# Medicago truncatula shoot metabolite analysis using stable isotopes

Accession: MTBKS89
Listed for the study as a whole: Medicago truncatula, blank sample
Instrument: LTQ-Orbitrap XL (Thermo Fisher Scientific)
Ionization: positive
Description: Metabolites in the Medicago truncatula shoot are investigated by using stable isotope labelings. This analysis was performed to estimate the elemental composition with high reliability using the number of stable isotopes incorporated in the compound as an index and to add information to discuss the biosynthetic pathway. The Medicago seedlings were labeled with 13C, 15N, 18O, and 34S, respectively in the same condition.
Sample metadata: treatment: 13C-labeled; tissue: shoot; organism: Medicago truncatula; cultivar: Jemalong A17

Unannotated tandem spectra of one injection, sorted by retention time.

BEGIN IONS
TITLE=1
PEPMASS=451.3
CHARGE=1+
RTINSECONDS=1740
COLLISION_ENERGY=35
360.1 100
393.3 70
258.2 58
363.2 46
377.9 40
256.1 33
285.2 30
326.1 30
320.1 26
291.2 24
END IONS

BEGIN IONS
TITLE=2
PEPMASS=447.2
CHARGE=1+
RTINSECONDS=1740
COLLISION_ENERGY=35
356.0 100
254.1 75
374.0 49
281.0 49
252.1 39
322.1 37
355.3 28
359.0 25
253.1 23
429.8 21
END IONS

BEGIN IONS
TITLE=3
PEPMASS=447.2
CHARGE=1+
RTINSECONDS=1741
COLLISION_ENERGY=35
358.0 100
357.1 89
255.1 66
256.0 65
375.0 56
376.0 47
282.2 45
254.1 33
323.1 32
283.0 32
END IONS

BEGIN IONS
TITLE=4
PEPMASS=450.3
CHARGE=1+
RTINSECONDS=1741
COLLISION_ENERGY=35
359.0 100
257.0 73
377.0 64
284.0 48
358.3 46
324.9 39
255.2 38
362.2 36
432.7 34
256.2 31
END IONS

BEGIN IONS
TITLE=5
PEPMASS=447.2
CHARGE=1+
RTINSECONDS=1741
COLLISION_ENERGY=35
357.1 100
255.0 76
375.0 54
282.0 38
323.1 33
253.1 30
360.1 24
281.3 22
237.2 21
430.9 19
END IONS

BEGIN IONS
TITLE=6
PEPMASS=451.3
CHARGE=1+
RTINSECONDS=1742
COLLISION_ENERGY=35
360.1 100
393.4 82
258.1 61
320.1 36
285.0 35
359.1 35
363.2 35
378.2 33
256.1 32
326.1 30
END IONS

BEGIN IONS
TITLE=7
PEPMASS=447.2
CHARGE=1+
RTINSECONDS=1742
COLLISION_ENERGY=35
355.9 100
254.0 54
374.0 32
281.0 30
252.1 29
322.1 22
253.2 20
359.1 19
299.2 18
280.2 17
END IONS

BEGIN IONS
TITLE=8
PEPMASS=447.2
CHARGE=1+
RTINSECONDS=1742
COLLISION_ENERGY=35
357.2 100
358.1 90
255.1 67
256.1 67
375.9 64
374.9 60
282.2 49
254.1 38
283.1 37
356.4 36
END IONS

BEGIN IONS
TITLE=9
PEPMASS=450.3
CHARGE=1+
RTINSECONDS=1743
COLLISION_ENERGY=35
359.1 100
257.2 79
377.1 62
284.1 50
358.4 47
362.2 44
255.2 40
256.4 36
325.2 34
392.2 28
END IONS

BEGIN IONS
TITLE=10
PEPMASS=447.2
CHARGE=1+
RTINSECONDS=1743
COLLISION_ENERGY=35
357.0 100
254.9 79
374.9 51
281.6 47
253.1 27
430.6 26
322.8 25
360.2 24
356.4 22
300.0 16
END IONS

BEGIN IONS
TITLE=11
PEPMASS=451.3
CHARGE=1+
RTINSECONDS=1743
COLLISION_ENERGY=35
360.0 100
393.2 71
258.1 67
363.2 61
378.0 50
359.3 41
320.1 41
256.2 39
285.1 36
257.3 31
END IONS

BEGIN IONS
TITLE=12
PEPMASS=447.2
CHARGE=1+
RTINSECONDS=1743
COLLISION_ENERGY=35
356.1 100
254.0 62
374.0 45
281.1 39
322.1 30
252.1 29
355.3 24
280.2 23
359.2 20
236.1 16
END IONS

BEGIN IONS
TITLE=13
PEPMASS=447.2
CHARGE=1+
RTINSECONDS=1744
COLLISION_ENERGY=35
358.0 100
357.0 74
255.1 69
256.1 56
375.9 53
375.0 47
282.1 44
283.1 34
253.1 25
254.1 24
END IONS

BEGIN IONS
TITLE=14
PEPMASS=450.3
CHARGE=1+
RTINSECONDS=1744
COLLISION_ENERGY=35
359.0 100
257.2 62
377.0 38
362.0 29
255.2 29
283.4 28
432.8 27
284.1 27
358.1 22
325.1 21
END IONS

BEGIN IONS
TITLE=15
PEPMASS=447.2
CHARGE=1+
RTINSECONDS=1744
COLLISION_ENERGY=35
357.1 100
255.1 66
375.0 54
282.0 42
322.9 35
253.0 30
254.2 22
356.3 21
430.7 21
360.3 18
END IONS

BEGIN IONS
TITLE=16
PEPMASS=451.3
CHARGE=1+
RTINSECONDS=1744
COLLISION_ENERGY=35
359.9 100
393.2 63
258.0 58
363.2 44
378.1 37
320.2 30
256.1 24
285.2 23
284.4 22
326.2 20
END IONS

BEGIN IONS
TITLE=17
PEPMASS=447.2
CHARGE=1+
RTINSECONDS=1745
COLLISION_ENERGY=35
356.1 100
254.1 98
374.1 60
355.4 58
251.9 44
281.1 41
322.1 41
359.1 34
280.2 27
299.2 24
END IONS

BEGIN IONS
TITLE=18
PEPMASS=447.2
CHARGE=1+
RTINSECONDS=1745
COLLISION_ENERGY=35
358.0 100
357.0 93
375.1 69
256.0 66
255.1 63
376.0 47
283.1 45
254.3 44
282.1 44
322.9 34
END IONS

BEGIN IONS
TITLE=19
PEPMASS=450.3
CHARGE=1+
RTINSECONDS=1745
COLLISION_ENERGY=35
359.1 100
257.0 61
284.0 42
377.0 36
255.0 33
325.1 29
362.2 27
392.3 23
256.2 20
283.2 18
END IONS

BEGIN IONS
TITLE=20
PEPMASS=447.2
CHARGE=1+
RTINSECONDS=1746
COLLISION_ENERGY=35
357.2 100
255.1 94
374.9 77
282.1 52
356.4 51
322.9 41
253.1 34
360.2 34
281.3 31
430.4 30
END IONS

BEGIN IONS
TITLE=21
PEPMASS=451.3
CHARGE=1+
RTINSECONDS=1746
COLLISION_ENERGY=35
360.0 100
393.2 66
258.2 61
378.0 53
363.3 46
285.1 40
320.0 33
359.2 32
256.2 28
257.3 27
END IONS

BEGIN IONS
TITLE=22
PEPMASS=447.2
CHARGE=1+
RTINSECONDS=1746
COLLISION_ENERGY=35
355.9 100
254.0 59
374.0 39
280.9 39
252.0 32
322.1 27
359.2 18
338.0 16
299.1 15
236.1 15
END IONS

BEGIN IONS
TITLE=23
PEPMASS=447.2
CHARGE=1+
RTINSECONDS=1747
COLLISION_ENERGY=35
358.0 100
357.0 81
256.1 69
255.1 65
376.0 55
254.2 54
375.0 45
282.0 42
283.0 42
359.1 29
END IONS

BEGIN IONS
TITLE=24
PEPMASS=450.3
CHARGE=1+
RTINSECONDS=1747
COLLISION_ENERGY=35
359.1 100
257.1 71
377.0 41
362.2 38
284.1 35
358.3 35
325.0 32
255.1 30
256.2 23
392.3 23
END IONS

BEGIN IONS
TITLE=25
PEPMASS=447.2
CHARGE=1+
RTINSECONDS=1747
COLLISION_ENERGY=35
357.1 100
255.1 73
282.1 48
375.1 34
323.0 31
253.1 29
360.1 26
430.7 22
356.3 19
339.0 16
END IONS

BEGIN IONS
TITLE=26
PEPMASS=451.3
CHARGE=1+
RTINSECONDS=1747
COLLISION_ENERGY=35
360.1 100
393.3 90
258.2 63
363.3 50
378.1 47
320.1 45
285.0 36
256.2 31
326.1 30
291.1 30
END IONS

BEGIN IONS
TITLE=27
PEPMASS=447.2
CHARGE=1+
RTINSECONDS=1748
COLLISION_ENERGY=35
356.0 100
254.1 68
374.0 51
252.1 36
281.1 36
322.1 28
355.1 27
280.3 22
359.3 21
429.6 20
END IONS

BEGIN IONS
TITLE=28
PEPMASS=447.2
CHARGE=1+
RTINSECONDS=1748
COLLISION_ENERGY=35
357.2 100
358.1 78
255.1 63
256.0 57
375.0 50
376.0 45
254.2 41
283.1 35
282.2 33
324.0 27
END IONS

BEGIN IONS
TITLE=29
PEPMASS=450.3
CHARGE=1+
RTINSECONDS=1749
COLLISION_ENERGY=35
359.0 100
257.1 82
377.0 65
362.2 39
284.1 38
392.2 34
255.1 33
325.0 33
283.3 33
432.6 32
END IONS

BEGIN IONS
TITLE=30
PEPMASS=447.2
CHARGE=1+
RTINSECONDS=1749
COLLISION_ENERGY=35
357.0 100
255.2 46
282.1 27
375.1 26
323.2 26
430.3 19
253.1 18
281.3 16
356.1 15
360.1 14
END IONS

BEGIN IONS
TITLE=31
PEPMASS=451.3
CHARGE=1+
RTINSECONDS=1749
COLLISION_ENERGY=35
360.2 100
393.2 78
258.1 77
378.0 54
363.2 50
320.1 44
256.2 38
285.0 37
326.0 37
433.7 37
END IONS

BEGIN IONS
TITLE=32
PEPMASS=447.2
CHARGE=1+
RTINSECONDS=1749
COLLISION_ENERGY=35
355.9 100
254.0 66
322.0 41
374.1 35
281.1 32
252.2 32
359.2 24
299.2 23
429.6 19
253.2 19
END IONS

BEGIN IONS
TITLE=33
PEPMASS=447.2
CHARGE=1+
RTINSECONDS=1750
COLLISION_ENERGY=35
357.0 100
358.0 97
256.0 79
255.1 66
254.1 55
375.1 50
376.0 50
283.0 39
282.1 32
323.2 31
END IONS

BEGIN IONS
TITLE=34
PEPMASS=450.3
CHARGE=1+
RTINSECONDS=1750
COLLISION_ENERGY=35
358.9 100
257.1 49
377.0 34
284.1 32
362.2 31
255.1 27
392.3 25
325.0 24
256.4 22
283.2 21
END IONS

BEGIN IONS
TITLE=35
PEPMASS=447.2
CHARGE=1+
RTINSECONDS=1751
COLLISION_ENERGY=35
357.0 100
255.0 84
375.0 52
253.0 38
430.6 37
282.1 37
323.1 33
360.1 27
281.4 22
356.3 21
END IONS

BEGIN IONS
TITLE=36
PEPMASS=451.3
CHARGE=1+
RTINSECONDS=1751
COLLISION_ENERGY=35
393.3 100
360.0 99
258.1 73
363.2 62
433.5 49
320.1 46
285.0 46
291.2 35
256.1 34
326.0 32
END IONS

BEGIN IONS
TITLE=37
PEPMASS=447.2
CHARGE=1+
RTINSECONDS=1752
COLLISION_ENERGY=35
356.2 100
254.0 72
374.0 60
321.9 42
355.5 38
281.0 33
429.5 31
252.1 30
359.2 29
280.4 28
END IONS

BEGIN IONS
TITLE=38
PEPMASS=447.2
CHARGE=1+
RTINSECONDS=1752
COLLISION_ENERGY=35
358.0 100
256.1 89
357.2 88
255.1 87
375.2 76
254.3 56
376.1 51
283.0 48
430.7 43
282.0 43
END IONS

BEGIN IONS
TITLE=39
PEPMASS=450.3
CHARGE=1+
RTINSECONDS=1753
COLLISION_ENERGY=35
359.0 100
257.2 53
377.0 50
284.1 39
324.9 35
432.3 34
255.1 30
362.1 29
283.3 26
358.3 25
END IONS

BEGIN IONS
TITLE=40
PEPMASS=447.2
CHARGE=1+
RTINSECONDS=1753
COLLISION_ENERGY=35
356.9 100
254.9 86
374.9 44
282.0 36
430.6 31
253.1 28
323.0 25
360.1 21
300.1 17
281.3 14
END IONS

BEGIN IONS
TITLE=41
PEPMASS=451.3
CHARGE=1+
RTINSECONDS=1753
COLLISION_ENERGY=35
393.3 100
360.1 92
258.1 69
433.5 58
320.1 53
378.0 48
363.3 41
326.0 35
285.1 34
256.0 31
END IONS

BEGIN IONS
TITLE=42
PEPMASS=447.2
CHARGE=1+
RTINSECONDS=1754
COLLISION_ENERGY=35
356.1 100
254.2 78
429.4 61
374.1 44
281.0 39
322.0 32
252.1 29
253.4 29
359.2 24
355.1 21
END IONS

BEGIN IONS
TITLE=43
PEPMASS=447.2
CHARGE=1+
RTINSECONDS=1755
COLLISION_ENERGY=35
256.1 100
358.1 96
255.0 92
357.1 73
375.2 58
430.5 54
376.1 48
176.9 48
254.2 41
282.1 40
END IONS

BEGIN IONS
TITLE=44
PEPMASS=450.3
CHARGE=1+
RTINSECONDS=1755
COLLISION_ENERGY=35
359.1 100
432.4 88
257.2 81
376.8 68
392.4 53
284.1 45
255.2 41
256.3 38
358.2 35
325.1 34
END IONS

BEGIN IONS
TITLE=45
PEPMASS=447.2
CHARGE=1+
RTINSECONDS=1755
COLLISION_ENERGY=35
255.0 100
356.9 99
430.4 70
375.0 34
281.6 31
253.1 30
322.8 30
360.2 21
367.2 21
282.2 20
END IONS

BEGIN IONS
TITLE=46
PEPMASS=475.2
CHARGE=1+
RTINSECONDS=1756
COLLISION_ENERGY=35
402.9 100
458.6 97
459.3 67
346.1 43
432.4 32
385.1 30
369.0 28
445.4 28
386.9 27
431.0 26
END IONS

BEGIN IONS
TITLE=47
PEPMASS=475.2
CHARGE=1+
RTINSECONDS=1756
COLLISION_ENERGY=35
458.0 100
402.0 45
413.0 43
345.2 37
459.1 27
430.9 25
282.0 24
431.7 24
395.2 18
419.9 17
END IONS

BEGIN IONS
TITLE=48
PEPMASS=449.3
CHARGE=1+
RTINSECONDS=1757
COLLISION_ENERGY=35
176.9 100
358.1 77
255.1 74
357.1 73
256.2 70
374.9 58
430.5 54
376.0 49
431.9 28
254.1 20
END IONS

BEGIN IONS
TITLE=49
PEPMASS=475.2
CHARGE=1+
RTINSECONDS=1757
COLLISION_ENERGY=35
459.2 100
403.2 65
458.4 42
346.1 36
386.8 29
385.1 27
221.0 27
301.2 26
369.2 26
402.3 17
END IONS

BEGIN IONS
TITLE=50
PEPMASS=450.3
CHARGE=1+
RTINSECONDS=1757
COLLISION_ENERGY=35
392.3 100
432.4 97
359.2 61
257.2 58
376.8 56
358.5 48
176.9 38
362.3 31
255.2 31
433.1 27
END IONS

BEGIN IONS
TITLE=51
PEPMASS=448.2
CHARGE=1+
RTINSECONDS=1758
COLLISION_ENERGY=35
430.3 100
357.0 77
254.7 44
375.0 38
176.8 35
385.2 32
282.0 20
390.4 18
253.0 17
403.2 14
END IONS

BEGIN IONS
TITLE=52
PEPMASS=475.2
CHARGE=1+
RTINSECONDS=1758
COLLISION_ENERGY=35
458.1 100
344.8 64
300.3 61
281.8 44
388.4 31
413.3 29
401.9 24
395.0 22
299.4 20
412.6 17
END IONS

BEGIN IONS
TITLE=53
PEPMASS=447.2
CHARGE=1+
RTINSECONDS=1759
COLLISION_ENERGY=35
176.9 100
358.1 66
357.1 54
375.0 47
375.9 36
430.4 35
255.0 34
256.2 32
431.0 29
431.7 21
END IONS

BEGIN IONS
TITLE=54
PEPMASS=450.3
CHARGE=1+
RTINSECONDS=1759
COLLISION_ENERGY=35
432.5 100
359.1 77
392.3 72
376.8 57
176.9 51
257.2 33
319.1 26
256.5 19
358.4 17
362.3 16
END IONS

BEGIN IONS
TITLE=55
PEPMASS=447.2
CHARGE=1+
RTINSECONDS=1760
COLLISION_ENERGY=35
430.2 100
390.3 33
374.4 33
385.3 29
366.7 27
357.2 26
403.2 19
281.2 16
176.6 15
255.1 14
END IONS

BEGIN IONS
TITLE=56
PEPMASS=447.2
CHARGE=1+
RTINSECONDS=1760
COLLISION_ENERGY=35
355.9 100
429.5 84
176.8 65
254.0 55
374.1 54
428.5 24
373.4 24
281.1 16
253.2 14
252.2 10
END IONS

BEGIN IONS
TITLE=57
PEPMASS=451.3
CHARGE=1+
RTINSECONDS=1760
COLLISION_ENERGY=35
393.3 100
320.1 34
433.5 27
360.1 20
363.3 17
319.2 16
377.9 12
177.0 12
258.1 11
359.3 8
END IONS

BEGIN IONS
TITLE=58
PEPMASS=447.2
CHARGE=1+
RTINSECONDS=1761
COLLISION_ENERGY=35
177.0 100
357.3 74
430.5 74
358.2 50
375.0 47
375.9 37
431.6 32
255.1 32
176.3 30
256.1 28
END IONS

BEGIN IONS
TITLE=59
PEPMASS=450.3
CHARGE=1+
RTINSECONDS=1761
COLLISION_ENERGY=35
392.3 100
432.6 81
359.1 70
376.9 61
431.7 46
257.1 36
177.0 34
319.2 27
318.2 22
256.2 19
END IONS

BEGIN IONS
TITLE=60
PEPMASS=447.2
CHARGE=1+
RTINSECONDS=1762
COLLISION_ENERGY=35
430.5 100
402.6 94
357.1 74
367.4 47
385.3 38
390.3 37
360.3 29
157.9 27
281.3 24
404.4 22
END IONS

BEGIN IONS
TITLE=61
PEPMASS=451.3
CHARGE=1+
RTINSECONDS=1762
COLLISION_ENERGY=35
393.3 100
320.1 30
433.7 25
363.3 22
319.2 13
360.2 13
433.1 12
176.9 12
432.4 8
378.0 7
END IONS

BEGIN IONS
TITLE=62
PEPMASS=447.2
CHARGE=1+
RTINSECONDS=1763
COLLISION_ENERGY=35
356.2 100
176.8 74
429.0 59
373.9 51
254.0 41
429.8 26
389.4 13
253.4 12
322.0 12
373.2 11
END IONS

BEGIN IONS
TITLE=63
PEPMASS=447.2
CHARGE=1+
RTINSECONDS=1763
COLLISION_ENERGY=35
176.8 100
357.1 55
358.1 49
430.8 37
375.2 33
376.1 26
255.1 26
256.1 19
431.8 18
374.4 17
END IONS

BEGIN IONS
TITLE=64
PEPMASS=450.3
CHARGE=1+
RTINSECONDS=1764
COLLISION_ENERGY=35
432.5 100
392.2 73
359.2 60
377.0 47
176.9 38
257.0 34
431.5 25
318.5 23
405.3 22
362.3 18
END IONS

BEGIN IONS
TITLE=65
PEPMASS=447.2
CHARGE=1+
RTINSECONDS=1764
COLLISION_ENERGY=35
430.6 100
357.1 94
176.7 49
385.3 48
403.3 38
255.1 37
375.0 33
402.7 28
429.7 27
392.3 27
END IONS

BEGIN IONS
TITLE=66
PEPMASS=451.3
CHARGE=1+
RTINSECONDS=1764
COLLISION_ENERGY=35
393.2 100
433.5 44
320.1 34
363.2 23
360.1 21
319.4 18
377.9 17
176.9 16
406.2 10
258.1 9
END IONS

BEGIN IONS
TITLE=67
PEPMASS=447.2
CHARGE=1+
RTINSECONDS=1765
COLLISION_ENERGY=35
356.2 100
429.4 98
374.0 82
176.8 79
254.1 42
355.4 24
322.1 23
253.3 21
437.6 20
252.0 18
END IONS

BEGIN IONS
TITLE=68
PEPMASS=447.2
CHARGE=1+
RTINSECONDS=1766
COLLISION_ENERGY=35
176.9 100
358.2 70
430.6 69
357.1 59
375.0 41
431.6 40
256.2 32
376.0 31
255.1 25
391.4 15
END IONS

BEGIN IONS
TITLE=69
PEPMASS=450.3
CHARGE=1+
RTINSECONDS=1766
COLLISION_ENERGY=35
432.5 100
392.4 91
359.2 69
176.8 43
387.0 38
376.9 37
257.2 31
319.2 29
362.2 22
369.1 17
END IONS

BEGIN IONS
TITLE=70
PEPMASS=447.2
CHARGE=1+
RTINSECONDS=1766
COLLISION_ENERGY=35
430.4 100
176.9 69
357.3 54
385.3 49
375.2 40
356.6 37
429.6 35
403.2 35
157.2 32
438.7 32
END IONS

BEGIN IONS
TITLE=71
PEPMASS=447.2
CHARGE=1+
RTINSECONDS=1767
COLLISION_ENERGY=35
356.1 100
438.0 84
374.0 79
429.5 69
176.8 54
428.6 46
157.2 40
254.0 26
424.1 24
393.8 24
END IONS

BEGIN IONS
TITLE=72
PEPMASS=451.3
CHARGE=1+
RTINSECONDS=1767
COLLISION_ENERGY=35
393.4 100
433.5 72
319.5 24
360.2 21
405.4 18
388.0 18
406.4 18
363.2 16
423.3 16
258.2 16
END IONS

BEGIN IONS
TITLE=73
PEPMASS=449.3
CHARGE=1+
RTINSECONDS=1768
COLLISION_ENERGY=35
176.8 100
430.4 64
357.1 61
358.1 58
375.0 52
431.3 51
375.9 40
385.0 32
256.2 28
255.2 24
END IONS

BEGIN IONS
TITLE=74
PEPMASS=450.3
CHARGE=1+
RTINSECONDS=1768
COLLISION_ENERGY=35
432.2 100
392.2 69
359.1 61
376.8 35
176.8 34
369.2 31
387.1 24
319.1 20
256.6 18
362.3 18
END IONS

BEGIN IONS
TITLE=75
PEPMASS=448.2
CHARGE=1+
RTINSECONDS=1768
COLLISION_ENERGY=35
430.5 100
357.1 99
429.6 60
403.3 53
367.3 50
254.9 49
385.4 47
384.7 42
390.2 40
310.6 36
END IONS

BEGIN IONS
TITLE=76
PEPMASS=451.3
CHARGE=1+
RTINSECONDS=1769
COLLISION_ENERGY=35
393.4 100
433.2 85
360.0 44
406.2 40
405.2 36
319.5 29
442.4 22
363.4 21
407.3 21
377.7 21
END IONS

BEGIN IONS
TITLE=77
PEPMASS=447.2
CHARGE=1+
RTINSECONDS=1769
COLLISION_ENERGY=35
429.4 100
438.0 60
393.8 46
157.1 43
176.5 33
356.1 31
254.1 27
310.4 26
384.3 26
373.9 25
END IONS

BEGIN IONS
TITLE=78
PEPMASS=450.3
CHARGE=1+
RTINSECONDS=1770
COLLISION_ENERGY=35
431.4 100
176.9 97
358.1 84
359.1 70
432.4 64
376.1 54
256.0 48
387.2 34
257.1 33
405.2 26
END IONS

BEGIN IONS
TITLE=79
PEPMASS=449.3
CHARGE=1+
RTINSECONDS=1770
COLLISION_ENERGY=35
431.4 100
358.0 39
313.4 34
430.5 27
414.1 22
157.0 19
404.3 16
386.1 15
413.3 15
440.0 15
END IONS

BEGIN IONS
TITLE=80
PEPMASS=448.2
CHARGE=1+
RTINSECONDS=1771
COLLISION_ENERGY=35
385.4 100
403.2 97
430.3 92
367.3 87
357.0 82
395.3 58
157.2 54
429.6 45
255.2 42
377.2 37
END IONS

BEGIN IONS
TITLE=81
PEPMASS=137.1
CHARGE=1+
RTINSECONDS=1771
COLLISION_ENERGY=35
90.0 100
95.0 9
120.1 7
119.0 5
81.0 4
91.0 3
109.1 3
END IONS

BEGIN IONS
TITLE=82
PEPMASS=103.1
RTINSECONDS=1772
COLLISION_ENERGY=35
59.9 100
81.8 92
90.9 28
90.3 14
86.0 9
END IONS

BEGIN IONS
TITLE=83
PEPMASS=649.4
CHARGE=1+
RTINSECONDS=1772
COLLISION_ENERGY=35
613.1 100
455.2 73
631.2 67
616.4 59
617.3 57
604.3 57
615.4 48
605.4 48
603.3 44
630.3 43
END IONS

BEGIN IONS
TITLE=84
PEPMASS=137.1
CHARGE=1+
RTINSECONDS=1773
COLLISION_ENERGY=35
90.0 100
95.0 9
120.1 8
118.9 5
81.0 5
109.1 4
END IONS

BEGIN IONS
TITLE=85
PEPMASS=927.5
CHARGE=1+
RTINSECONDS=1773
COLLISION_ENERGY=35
882.7 100
891.5 67
894.7 56
909.6 54
895.6 51
881.5 51
827.0 50
517.2 44
654.2 41
892.6 37
END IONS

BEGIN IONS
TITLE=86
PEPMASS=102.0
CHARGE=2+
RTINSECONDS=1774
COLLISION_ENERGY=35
59.9 100
81.8 85
90.7 48
85.9 10
111.3 4
END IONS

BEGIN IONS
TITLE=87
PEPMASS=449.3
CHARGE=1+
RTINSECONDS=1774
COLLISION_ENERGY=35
431.3 100
313.4 49
386.0 34
357.9 31
413.2 25
432.1 25
368.3 22
390.7 21
404.2 20
440.0 19
END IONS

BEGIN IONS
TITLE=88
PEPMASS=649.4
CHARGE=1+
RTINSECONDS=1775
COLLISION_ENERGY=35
613.3 100
616.3 96
604.4 91
631.2 88
617.3 87
603.4 83
630.3 78
615.4 75
437.4 53
455.4 53
END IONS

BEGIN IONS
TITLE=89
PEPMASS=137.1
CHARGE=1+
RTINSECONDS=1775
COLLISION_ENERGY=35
90.0 100
95.1 7
120.0 7
81.1 4
118.9 4
91.1 4
109.0 3
END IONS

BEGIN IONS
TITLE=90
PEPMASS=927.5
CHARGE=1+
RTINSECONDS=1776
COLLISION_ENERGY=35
882.5 100
908.8 40
759.3 35
909.7 35
883.5 18
866.0 17
690.5 17
495.3 16
839.1 12
725.6 11
END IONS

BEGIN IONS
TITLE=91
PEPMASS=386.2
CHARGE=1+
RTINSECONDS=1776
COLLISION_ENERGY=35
371.1 100
370.2 20
246.1 18
372.1 13
247.2 12
352.9 8
264.1 6
343.2 6
265.1 5
325.3 5
END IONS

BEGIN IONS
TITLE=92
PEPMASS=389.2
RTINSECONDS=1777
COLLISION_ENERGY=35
371.0 100
372.1 83
247.2 20
373.1 10
248.1 10
353.0 9
246.1 8
265.2 7
325.1 5
264.2 5
END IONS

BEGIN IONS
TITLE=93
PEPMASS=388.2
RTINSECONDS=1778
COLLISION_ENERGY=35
371.1 100
370.2 23
246.2 14
247.1 10
352.8 8
264.0 7
372.5 6
343.2 6
325.2 5
265.3 4
END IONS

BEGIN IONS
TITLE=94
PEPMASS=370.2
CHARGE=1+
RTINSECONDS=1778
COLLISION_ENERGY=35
247.0 100
248.1 33
265.1 30
353.5 17
309.3 14
354.3 12
266.2 11
259.0 10
327.0 6
147.1 5
END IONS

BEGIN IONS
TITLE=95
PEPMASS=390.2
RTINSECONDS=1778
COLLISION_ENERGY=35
373.1 100
372.4 37
248.1 23
345.2 13
266.1 13
327.3 9
326.7 7
249.2 6
355.1 6
284.2 6
END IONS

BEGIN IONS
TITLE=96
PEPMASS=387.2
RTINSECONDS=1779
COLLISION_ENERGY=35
369.9 100
245.0 13
246.1 9
371.2 8
351.9 6
263.1 5
264.1 5
342.2 4
341.1 4
247.1 3
END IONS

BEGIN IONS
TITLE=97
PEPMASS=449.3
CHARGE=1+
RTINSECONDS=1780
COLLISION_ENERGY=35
430.6 100
374.9 94
176.9 78
431.5 62
376.0 61
416.3 40
430.0 31
417.3 27
391.3 27
385.4 25
END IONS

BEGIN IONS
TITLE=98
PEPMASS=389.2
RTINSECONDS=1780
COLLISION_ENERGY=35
372.0 100
371.2 26
247.1 17
373.0 10
248.2 8
265.2 7
354.2 7
343.2 5
325.0 5
344.3 4
END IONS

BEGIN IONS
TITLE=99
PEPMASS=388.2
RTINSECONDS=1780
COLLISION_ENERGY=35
371.1 100
370.4 20
246.1 16
247.1 10
264.2 9
325.1 7
352.7 6
372.0 6
343.2 6
265.1 4
END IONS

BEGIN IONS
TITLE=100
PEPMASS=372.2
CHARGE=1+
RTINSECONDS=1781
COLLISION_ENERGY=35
247.1 100
265.1 38
248.1 36
354.0 34
309.2 24
266.3 12
259.0 9
327.2 9
147.0 8
249.2 7
END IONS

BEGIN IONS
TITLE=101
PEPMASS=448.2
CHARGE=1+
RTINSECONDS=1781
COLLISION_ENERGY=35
415.3 100
416.3 59
430.0 39
430.7 33
385.3 32
390.4 18
367.2 18
384.6 16
375.0 15
403.2 14
END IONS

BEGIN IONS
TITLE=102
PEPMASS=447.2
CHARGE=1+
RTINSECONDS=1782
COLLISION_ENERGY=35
430.6 100
176.9 82
416.2 77
375.0 69
415.2 60
375.9 52
417.3 49
429.9 37
432.0 33
431.4 33
END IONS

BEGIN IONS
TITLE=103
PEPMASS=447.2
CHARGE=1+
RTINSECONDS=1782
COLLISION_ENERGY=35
415.2 100
430.4 38
416.2 35
385.2 15
367.3 10
403.1 10
357.1 9
427.7 6
282.0 6
374.8 5
END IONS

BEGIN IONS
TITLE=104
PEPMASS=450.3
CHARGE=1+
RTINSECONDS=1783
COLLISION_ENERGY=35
417.2 100
432.4 30
392.2 25
418.3 17
405.3 14
387.1 13
369.1 11
362.1 11
376.9 10
257.0 10
END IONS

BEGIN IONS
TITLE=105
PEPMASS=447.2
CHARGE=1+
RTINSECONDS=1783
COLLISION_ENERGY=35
414.3 100
415.3 48
429.4 26
176.8 14
373.9 13
402.4 9
401.2 8
384.1 8
437.9 7
428.7 7
END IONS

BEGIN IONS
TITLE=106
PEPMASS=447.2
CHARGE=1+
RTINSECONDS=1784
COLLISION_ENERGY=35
416.3 100
415.3 81
417.3 79
430.4 73
375.0 46
176.9 44
376.0 42
431.9 28
385.2 22
391.3 21
END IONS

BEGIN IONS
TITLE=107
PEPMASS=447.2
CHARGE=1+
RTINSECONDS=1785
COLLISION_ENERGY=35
415.2 100
416.3 28
430.4 24
385.2 11
367.1 10
395.0 7
438.7 7
375.1 5
403.0 5
429.6 5
END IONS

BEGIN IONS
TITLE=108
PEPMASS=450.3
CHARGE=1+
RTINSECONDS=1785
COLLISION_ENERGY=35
417.3 100
432.3 22
392.4 15
418.3 14
369.1 9
397.1 7
359.0 7
351.3 6
333.4 6
431.5 5
END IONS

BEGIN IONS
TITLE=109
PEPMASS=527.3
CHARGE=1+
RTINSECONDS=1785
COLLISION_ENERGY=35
482.4 100
481.4 46
483.4 14
438.4 4
END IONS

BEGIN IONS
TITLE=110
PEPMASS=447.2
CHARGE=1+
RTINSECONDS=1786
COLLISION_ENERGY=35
414.2 100
415.3 36
429.5 19
396.2 6
428.7 6
438.0 6
176.8 5
401.3 5
412.0 5
373.7 4
END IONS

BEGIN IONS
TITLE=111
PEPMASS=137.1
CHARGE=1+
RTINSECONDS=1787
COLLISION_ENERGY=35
90.0 100
89.0 33
120.0 12
95.1 9
119.0 9
81.1 8
91.0 7
109.1 5
117.1 4
115.4 3
END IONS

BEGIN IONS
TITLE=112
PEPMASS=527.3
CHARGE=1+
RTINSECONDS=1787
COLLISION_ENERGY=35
482.4 100
481.4 33
483.4 16
438.3 4
494.3 3
END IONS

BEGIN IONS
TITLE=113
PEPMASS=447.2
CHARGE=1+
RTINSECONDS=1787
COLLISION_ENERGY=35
416.3 100
417.3 24
431.3 24
396.3 12
313.4 8
358.1 7
430.7 6
378.2 6
386.0 5
398.3 5
END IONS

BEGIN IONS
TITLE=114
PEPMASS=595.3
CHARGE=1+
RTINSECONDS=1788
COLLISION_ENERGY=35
577.3 100
488.5 79
550.4 67
551.5 44
562.3 37
507.4 29
489.5 28
490.6 25
549.2 23
548.2 23
END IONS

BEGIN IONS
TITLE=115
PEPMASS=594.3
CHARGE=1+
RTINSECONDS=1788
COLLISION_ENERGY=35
576.2 100
549.4 86
496.4 46
490.3 37
555.5 36
562.4 35
531.3 28
561.2 28
558.3 28
487.3 27
END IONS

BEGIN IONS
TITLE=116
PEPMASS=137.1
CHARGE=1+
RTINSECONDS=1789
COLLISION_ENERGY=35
90.0 100
88.9 26
120.0 9
119.0 9
94.9 9
91.1 8
81.1 7
109.1 4
END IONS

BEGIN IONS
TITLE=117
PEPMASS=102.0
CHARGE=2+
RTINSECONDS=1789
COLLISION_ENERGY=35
59.9 100
81.8 76
90.8 47
85.9 12
111.2 3
END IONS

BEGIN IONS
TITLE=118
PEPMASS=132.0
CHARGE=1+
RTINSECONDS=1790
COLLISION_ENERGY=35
87.0 100
116.1 8
115.0 7
105.0 6
88.1 5
89.0 5
86.1 5
END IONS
